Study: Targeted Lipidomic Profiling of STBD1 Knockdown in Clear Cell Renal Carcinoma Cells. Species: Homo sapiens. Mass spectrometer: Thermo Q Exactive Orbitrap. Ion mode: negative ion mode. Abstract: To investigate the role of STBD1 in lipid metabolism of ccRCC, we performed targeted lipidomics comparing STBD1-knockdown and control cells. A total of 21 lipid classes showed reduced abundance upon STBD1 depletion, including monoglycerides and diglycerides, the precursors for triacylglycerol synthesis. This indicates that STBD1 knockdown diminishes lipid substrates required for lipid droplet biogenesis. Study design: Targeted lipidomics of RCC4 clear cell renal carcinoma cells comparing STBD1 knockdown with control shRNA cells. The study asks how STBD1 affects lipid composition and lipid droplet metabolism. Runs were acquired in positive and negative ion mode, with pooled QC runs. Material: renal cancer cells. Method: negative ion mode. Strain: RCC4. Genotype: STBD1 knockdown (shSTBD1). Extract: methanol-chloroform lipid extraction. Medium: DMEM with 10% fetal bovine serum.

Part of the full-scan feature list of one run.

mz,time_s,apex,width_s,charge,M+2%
538.3158,84,3.0e4,13,1,-
521.9913,84,2.9e4,8,1,56
588.3314,84,2.7e4,11,1,-
450.2633,84,1.9e4,11,-,-
513.9593,84,1.5e4,8,-,-
552.2741,85,7.3e4,10,1,-
597.3055,85,4.4e4,14,1,-
207.8365,85,3.2e4,63,-,-
345.2440,85,3.1e4,10,-,-
205.8394,85,2.8e4,77,-,-
511.9629,85,1.8e4,8,-,-
339.2003,87,8.7e4,13,1,8
483.2735,87,3.2e4,11,1,-
337.2059,87,2.0e4,11,-,-
329.8465,87,1.7e4,27,-,-
388.2533,87,1.6e4,11,-,-
528.2739,88,1.2e5,10,1,-
526.2948,88,7.0e4,10,1,-
564.3316,88,2.9e4,13,1,-
522.2843,88,2.8e4,13,-,-
614.3468,88,1.7e4,11,1,-
526.3157,90,5.1e4,11,1,-
485.2833,90,2.9e4,10,1,-
476.2787,90,2.9e4,10,1,-
736.1392,90,2.7e4,19,1,-
509.2891,92,8.5e4,12,1,-
554.2897,93,3.7e4,9,1,-
409.2369,93,2.0e4,14,-,-
504.2738,93,1.3e4,10,-,-
250.1448,93,1.3e4,12,-,-
552.3315,95,1.3e4,11,-,-
249.1496,96,1.7e4,9,-,-
559.3754,98,1.5e4,11,-,-
502.2948,99,2.9e4,12,1,-
590.3473,99,1.5e4,14,1,-
473.2832,101,8.9e4,14,1,-
321.2110,101,1.2e4,10,-,-
514.8933,102,1.7e4,19,-,-
428.0281,104,2.4e4,9,-,-
650.4051,104,1.5e4,9,-,-
417.1356,104,1.3e4,6,-,-
373.2751,105,3.4e4,8,-,-
401.0918,105,1.7e4,9,-,-
436.0601,106,3.8e4,9,1,-
426.0314,108,4.6e4,9,1,-
231.9174,108,1.3e4,40,-,-
452.2786,109,1.0e5,11,1,-
771.3357,109,3.4e4,13,-,-
608.3186,109,2.1e4,10,-,-
257.8194,109,1.6e4,71,-,-
281.2489,109,1.4e4,19,-,-
777.3528,111,1.0e5,13,1,-
625.3620,111,7.7e4,11,1,-
845.3400,111,5.8e4,11,1,-
693.3489,111,5.6e4,13,1,-
721.3209,111,4.9e4,11,1,-
839.3227,111,4.3e4,10,1,-
299.0959,111,4.2e4,10,-,-
755.3555,111,4.2e4,13,1,-
823.3429,111,3.1e4,11,-,-
590.3807,111,2.8e4,10,-,-
217.8654,111,2.7e4,61,-,-
1169.7694,111,2.6e4,8,1,-
913.3283,111,2.6e4,10,-,-
634.3341,111,2.5e4,13,-,-
713.3086,111,2.0e4,10,-,-
891.3297,111,2.0e4,13,-,-
265.8510,111,2.0e4,15,-,-
341.2699,111,1.6e4,21,-,-
835.3106,111,1.5e4,11,-,-
687.3681,112,9.1e4,11,1,32
206.9722,112,7.9e4,13,-,-
1101.7822,112,6.8e4,10,1,-
631.3485,112,5.9e4,10,1,-
703.3486,112,5.7e4,10,-,-
699.3366,112,5.6e4,10,-,-
718.3129,112,4.7e4,10,1,-
761.3365,112,4.0e4,11,-,-
645.3208,112,3.5e4,11,-,-
248.9864,112,3.5e4,53,-,-
571.3780,112,3.4e4,11,-,-
248.6875,112,3.3e4,11,-,-
249.2612,112,3.3e4,10,-,-
256.9551,112,3.3e4,16,-,-
743.3029,112,3.0e4,10,-,-
506.3240,112,2.8e4,8,-,-
512.3630,112,2.4e4,10,-,-
354.3016,112,2.2e4,6,-,-
387.2392,112,2.0e4,16,-,-
260.9157,112,2.0e4,13,-,-
922.2751,112,1.9e4,8,-,-
355.1584,112,1.8e4,25,-,-
725.3394,112,1.8e4,10,-,-
283.2645,112,1.7e4,16,-,-
299.2229,112,1.7e4,16,-,-
250.9814,112,1.7e4,11,-,-
207.1387,112,1.5e4,15,-,-
424.9090,112,1.5e4,29,-,-
611.2836,112,1.4e4,11,-,-
229.1808,112,1.4e4,25,-,-
247.9826,112,1.3e4,15,-,-
272.2313,112,1.2e4,15,-,-
563.3620,114,1.2e5,11,1,32
201.1129,114,5.5e4,88,-,-
288.2926,114,4.5e4,10,-,-
786.3007,114,3.8e4,10,-,-
640.3721,114,3.7e4,10,-,-
1013.7288,114,3.2e4,6,-,-
390.2688,114,3.2e4,10,-,-
667.3056,114,3.0e4,13,-,-
225.8970,114,3.0e4,11,-,-
239.9492,114,2.9e4,15,-,-
657.3515,114,2.8e4,10,-,-
687.7736,114,2.8e4,6,-,-
854.2882,114,2.6e4,13,1,-
907.3100,114,2.3e4,10,-,-
735.2926,114,1.8e4,11,-,-
383.1898,114,1.6e4,15,-,-
772.3411,114,1.5e4,10,-,-
412.1924,114,1.4e4,17,-,-
367.2649,114,1.2e4,20,-,-
327.2539,114,1.2e4,13,-,-
506.2892,116,1.2e5,10,1,-
215.8683,116,3.9e4,40,-,-
280.1515,116,2.9e4,8,-,-
222.7256,116,2.6e4,8,-,-
1768.7808,116,2.5e4,8,-,-
241.1808,116,2.4e4,21,-,-
546.2821,116,2.3e4,16,-,-
767.3236,116,2.3e4,15,-,-
238.9127,116,1.6e4,17,-,-
553.3258,117,1.6e5,11,1,-
524.3000,117,8.3e4,11,1,-
621.3131,117,8.1e4,10,1,-
689.3012,117,3.6e4,11,-,-
585.2636,117,2.9e4,10,-,-
680.4149,117,2.8e4,11,-,-
255.8223,117,1.7e4,93,-,-
615.2956,117,1.5e4,8,-,-
583.3177,117,1.4e4,6,-,-
552.3194,117,1.4e4,10,-,-
671.2682,119,4.5e4,10,1,27
248.9621,119,4.4e4,57,-,-
368.3173,119,2.5e4,8,-,-
229.9205,119,1.9e4,78,-,-
605.2969,119,1.7e4,10,-,-
757.2888,119,1.6e4,8,-,-
582.3209,119,1.4e4,8,-,-
614.2692,119,1.2e4,13,-,-
681.2967,120,2.9e4,11,1,-
511.3046,120,2.5e4,16,-,-
524.3358,122,2.5e4,11,-,-
698.2871,124,3.1e4,11,-,-
257.2124,125,1.3e4,40,-,-
526.3523,127,1.0e5,12,1,5
504.2719,128,3.5e4,9,1,-
402.3019,128,2.0e4,10,1,-
554.3470,128,1.7e4,14,1,-
572.2592,128,1.5e4,9,-,-
655.4229,130,2.1e4,13,-,-
552.3682,131,3.4e4,11,1,-
462.3000,132,1.2e5,10,1,-
438.3002,132,8.4e4,10,1,-
401.1433,136,1.6e4,9,1,-
464.3161,139,2.2e4,11,1,-
377.1432,144,1.4e4,9,-,-
508.3413,150,1.7e4,11,-,-
271.2283,151,1.3e5,12,1,-
636.3505,152,3.1e4,11,1,-
704.3378,152,2.0e4,10,-,-
450.2999,153,1.7e4,16,-,-
472.1566,156,3.6e4,8,1,-
419.3025,156,2.2e4,11,1,-
523.3497,156,2.1e4,9,1,-
409.2733,156,2.1e4,11,1,41
356.1302,157,4.7e4,11,1,-
594.3789,157,2.8e4,14,1,-
456.1617,157,1.5e4,8,-,-
427.1587,159,6.2e4,10,1,-
548.2981,159,2.3e4,11,1,-
346.1014,159,1.8e4,7,-,-
616.2855,159,1.5e4,11,-,-
464.1642,159,1.3e4,16,-,-
297.2439,160,1.1e5,14,1,-
328.1352,160,4.9e4,8,1,-
372.1252,160,4.3e4,8,1,-
248.9868,160,2.9e4,96,-,-
428.1877,160,2.8e4,10,-,-
346.8724,160,2.2e4,7,-,-
348.8695,160,1.6e4,9,-,-
325.1328,160,1.4e4,8,-,-
658.3906,163,1.3e4,13,-,-
506.3259,164,1.5e4,24,-,-
462.2552,164,1.6e4,17,1,-
429.1957,167,1.1e5,12,1,-
412.1929,167,6.3e4,11,1,-
429.2672,168,3.3e4,10,1,-
382.1459,168,3.2e4,11,1,-
403.2676,168,2.5e4,11,-,-
735.5218,168,2.1e4,9,-,-
473.2836,168,2.1e4,13,1,-
486.1932,168,2.0e4,9,1,-
491.1559,168,1.8e4,10,-,-
752.5111,168,1.7e4,7,-,-
666.5373,168,1.7e4,8,-,-
489.1554,168,1.2e4,11,-,-
678.1551,168,1.2e4,10,-,-
667.5341,170,8.3e4,9,1,12
353.1431,170,7.6e4,13,-,-
454.1354,170,2.6e4,11,1,62
403.1587,170,2.4e4,12,1,-
398.1407,170,2.3e4,12,1,-
354.1513,170,2.2e4,13,-,-
455.1923,170,1.7e4,11,-,-
427.2878,170,1.7e4,9,-,-
492.1091,170,1.6e4,13,-,-
448.1567,171,1.5e4,8,-,-
490.1122,171,1.4e4,12,-,-
552.3680,177,1.3e4,13,-,-
429.1744,178,3.5e4,10,1,-
474.1722,178,2.1e4,10,-,-
458.1772,178,1.4e4,9,-,-
285.2439,181,1.3e4,32,-,-
554.3832,183,4.3e4,11,1,-
342.2476,183,3.8e4,14,1,-
668.2773,183,1.3e4,14,-,-
379.1587,184,8.6e4,11,1,-
424.1566,184,3.5e4,8,1,-
532.3029,184,3.0e4,11,-,-
408.1615,184,2.9e4,9,1,-
600.2906,184,1.9e4,11,-,-
257.8194,188,1.3e4,42,-,-
342.1511,191,1.6e4,9,-,-
561.3588,192,1.5e4,8,-,-
466.3312,193,8.6e4,12,1,-
370.1458,193,2.2e4,9,-,-
386.1409,193,2.1e4,9,1,-
341.1430,194,7.6e4,9,-,-
551.3301,194,2.2e4,10,-,-
675.3359,195,1.4e4,10,-,-
587.3746,201,4.8e4,10,1,-
541.3690,201,3.2e4,11,1,-
604.3649,201,2.4e4,12,1,-
277.1230,201,1.3e4,10,-,-
481.3329,202,1.8e4,11,-,-
577.3456,203,5.9e4,12,1,43
701.3519,203,4.1e4,11,1,17
405.1745,203,1.3e4,9,1,-
367.1586,204,2.6e4,10,-,-
205.8395,207,1.9e4,46,-,-
534.2957,207,1.4e4,9,-,-
229.1081,207,1.3e4,33,-,-
601.2799,208,1.4e4,8,-,-
533.2926,211,3.6e4,12,-,-
550.2826,211,1.8e4,11,-,-
248.9864,218,2.0e4,17,-,-
356.2633,218,1.5e4,13,-,-
403.2645,219,2.3e4,11,1,-
299.2595,221,5.4e4,17,1,-
1365.9764,221,1.2e4,44,-,-
551.3808,227,2.3e4,10,1,-
437.3043,227,2.5e4,9,1,-
447.3333,227,2.5e4,13,-,-
441.2034,227,2.4e4,10,1,-
492.8979,231,1.5e4,28,-,-
394.8909,232,5.9e4,28,-,-
239.9028,232,4.3e4,27,-,-
508.8764,232,3.9e4,25,-,-
398.8866,232,3.4e4,22,-,-
239.9492,232,2.8e4,16,-,-
466.8740,232,2.4e4,10,-,-
375.8781,232,2.3e4,27,-,-
376.9039,232,2.1e4,27,-,-
388.8592,232,1.8e4,28,-,-
393.8938,232,1.7e4,22,-,-
203.0598,232,1.7e4,27,-,-
427.8587,232,1.6e4,22,-,-
289.8859,232,1.4e4,14,-,-
453.9268,232,1.3e4,25,-,-
396.8913,234,9.1e4,24,-,-
440.8894,234,4.5e4,22,-,-
530.8667,234,4.0e4,26,-,-
464.8788,234,3.9e4,24,-,-
598.8546,234,3.2e4,24,-,-
371.9011,234,3.0e4,24,-,-
398.1614,234,3.0e4,10,-,-
330.8992,234,2.9e4,10,-,-
386.8624,234,2.8e4,32,-,-
507.8759,234,2.7e4,27,-,-
372.9018,234,2.6e4,10,-,-
300.9025,234,2.6e4,14,-,-
326.9037,234,2.4e4,25,-,-
511.8531,234,2.4e4,26,-,-
433.8746,234,2.2e4,21,-,-
384.8624,234,2.2e4,10,-,-
575.8642,234,2.1e4,11,-,-
526.8768,234,2.1e4,16,-,-
460.8573,234,2.1e4,13,-,-
534.8619,234,1.8e4,26,-,-
288.9364,234,1.7e4,22,-,-
468.8970,234,1.7e4,27,-,-
401.9258,234,1.7e4,24,-,-
501.8622,234,1.7e4,25,-,-
668.8418,234,1.6e4,31,-,-
211.0973,234,1.5e4,27,-,-
299.2231,234,1.5e4,24,-,-
476.0860,234,1.5e4,10,-,-
445.8319,234,1.5e4,26,-,-
232.9146,234,1.4e4,26,-,-
372.1383,234,1.4e4,11,-,-
454.8501,234,1.3e4,31,-,-
563.8337,234,1.3e4,25,-,-
283.2280,234,1.3e4,17,-,-
714.8437,234,1.2e4,18,-,-
382.1668,234,1.2e4,10,-,-
411.8814,234,1.2e4,26,-,-
512.8790,234,1.2e4,16,-,-
207.0661,234,1.2e4,10,-,-
390.1274,235,1.5e5,6,-,-
473.2828,235,1.5e5,6,1,-
649.3897,235,1.4e5,11,1,-
311.2020,235,1.2e5,8,1,-
354.1505,235,1.1e5,6,-,-
433.1132,235,1.1e5,6,-,-
200.8584,235,1.0e5,10,-,-
427.1144,235,9.6e4,6,-,-
325.2175,235,8.4e4,8,1,-
514.1333,235,8.3e4,6,1,-
430.1137,235,7.5e4,6,-,-
236.1052,235,6.7e4,10,-,-
431.1123,235,6.6e4,6,-,-
265.1481,235,5.3e4,26,-,-
248.9862,235,4.9e4,24,-,-
346.8716,235,4.9e4,11,-,-
258.9005,235,4.7e4,6,-,-
432.1143,235,4.2e4,8,-,-
392.1244,235,4.0e4,8,-,-
212.9105,235,3.9e4,11,-,-
221.1544,235,3.5e4,13,-,-
367.2643,235,3.5e4,6,-,-
435.1151,235,3.5e4,8,-,-
458.8623,235,3.4e4,10,-,-
338.1976,235,3.4e4,8,1,-
446.3315,235,3.2e4,8,-,-
398.2132,235,2.9e4,11,-,-
339.2330,235,2.8e4,10,-,-
594.8378,235,2.8e4,11,-,-
384.8848,235,2.7e4,15,-,-
644.8515,235,2.6e4,28,-,-
361.1638,235,2.4e4,13,-,-
381.2801,235,2.3e4,17,-,-
440.1364,235,2.3e4,11,-,-
201.8586,235,2.2e4,10,-,-
589.9008,235,1.9e4,14,-,-
487.3223,235,1.9e4,13,-,-
524.8495,235,1.9e4,13,-,-
323.2208,235,1.8e4,10,-,-
442.1669,235,1.8e4,6,-,-
498.1388,235,1.7e4,8,-,-
283.1706,235,1.6e4,42,-,-
399.8489,235,1.6e4,11,-,-
535.8241,235,1.5e4,12,-,-
226.9662,235,1.5e4,13,-,-
325.9068,235,1.5e4,14,-,-
317.9514,235,1.4e4,14,-,-
377.2731,235,1.4e4,22,-,-
222.7910,235,1.4e4,28,-,-
320.8866,235,1.3e4,28,-,-
660.8259,235,1.3e4,28,-,-
395.9084,235,1.3e4,21,-,-
421.2271,235,1.2e4,10,-,-
692.8551,235,1.2e4,18,-,-
532.8664,237,3.9e4,24,-,-
458.8897,237,2.5e4,32,-,-
662.8252,237,2.2e4,22,-,-
520.8593,237,2.1e4,25,-,-
452.8724,237,2.1e4,24,-,-
526.8500,237,2.0e4,34,-,-
588.8231,237,1.9e4,8,-,-
390.8744,237,1.8e4,11,-,-
717.3774,237,1.7e4,8,-,-
207.9309,237,1.6e4,24,-,-
260.9164,237,1.5e4,19,-,-
434.1436,237,1.5e4,10,-,-
254.9167,237,1.4e4,16,-,-
592.8378,237,1.4e4,37,-,-
400.9098,237,1.4e4,26,-,-
636.8258,237,1.3e4,30,-,-
253.1446,237,1.3e4,29,-,-
602.8498,237,1.3e4,30,-,-
432.8653,237,1.3e4,13,-,-
583.8847,237,1.2e4,26,-,-
322.8868,237,1.2e4,31,-,-
328.9040,239,3.8e4,27,-,-
462.8791,239,3.3e4,27,-,-
247.1186,239,2.7e4,25,-,-
365.8878,239,2.4e4,24,-,-
341.2700,239,1.6e4,8,-,-
600.8539,240,2.2e4,31,-,-
442.8439,240,1.2e4,19,-,-
